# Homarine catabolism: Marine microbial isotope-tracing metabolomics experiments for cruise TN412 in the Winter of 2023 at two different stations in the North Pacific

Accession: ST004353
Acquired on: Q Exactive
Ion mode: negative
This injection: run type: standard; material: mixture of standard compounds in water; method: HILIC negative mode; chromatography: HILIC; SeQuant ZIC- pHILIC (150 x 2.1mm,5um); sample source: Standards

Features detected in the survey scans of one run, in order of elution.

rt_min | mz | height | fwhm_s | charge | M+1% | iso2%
20.49 | 104.024 | 1.9e5 | 19 | - | - | -
20.49 | 127.050 | 1.8e5 | 16 | - | - | -
20.49 | 179.057 | 1.8e5 | 17 | - | - | -
20.49 | 216.089 | 1.8e5 | 19 | - | - | -
20.49 | 117.020 | 1.8e5 | 22 | - | - | -
20.49 | 205.073 | 1.8e5 | 11 | - | - | -
20.49 | 161.083 | 1.7e5 | 16 | - | - | -
20.49 | 79.029 | 1.7e5 | 25 | - | - | -
20.49 | 174.067 | 1.7e5 | 29 | - | - | -
20.49 | 191.057 | 1.6e5 | 19 | - | - | -
20.49 | 184.062 | 1.5e5 | 19 | - | - | -
20.49 | 100.039 | 1.5e5 | 35 | - | - | -
20.49 | 154.061 | 1.5e5 | 19 | - | - | -
20.49 | 210.078 | 1.4e5 | 15 | - | - | -
20.49 | 162.078 | 1.4e5 | 16 | - | - | -
20.49 | 174.078 | 1.3e5 | 28 | - | - | -
20.49 | 115.029 | 1.3e5 | 27 | - | - | -
20.49 | 164.082 | 1.3e5 | 20 | - | - | -
20.49 | 151.062 | 1.3e5 | 26 | - | - | -
20.49 | 185.083 | 1.2e5 | 16 | - | - | -
20.49 | 123.030 | 1.1e5 | 26 | - | - | -
20.49 | 177.041 | 1.1e5 | 20 | - | - | -
20.49 | 191.093 | 1.1e5 | 19 | - | - | -
20.49 | 96.019 | 9.5e4 | 13 | - | - | -
20.49 | 112.051 | 8.9e4 | 24 | - | - | -
20.49 | 226.073 | 8.5e4 | 21 | - | - | -
20.49 | 243.100 | 8.5e4 | 30 | - | - | -
20.49 | 149.035 | 8.3e4 | 30 | - | - | -
20.49 | 217.073 | 8.0e4 | 30 | - | - | -
20.49 | 218.105 | 7.2e4 | 35 | - | - | -
20.49 | 146.046 | 7.0e4 | 25 | - | - | -
20.49 | 207.088 | 7.0e4 | 19 | - | - | -
20.49 | 220.084 | 6.9e4 | 19 | - | - | -
20.49 | 255.100 | 5.9e4 | 31 | - | - | -
20.49 | 182.047 | 5.7e4 | 25 | - | - | -
20.49 | 153.030 | 5.6e4 | 30 | - | - | -
20.49 | 126.066 | 5.3e4 | 18 | - | - | -
20.49 | 217.084 | 5.2e4 | 16 | - | - | -
20.49 | 187.930 | 5.2e4 | 20 | - | - | -
20.49 | 204.078 | 4.9e4 | 11 | - | - | -
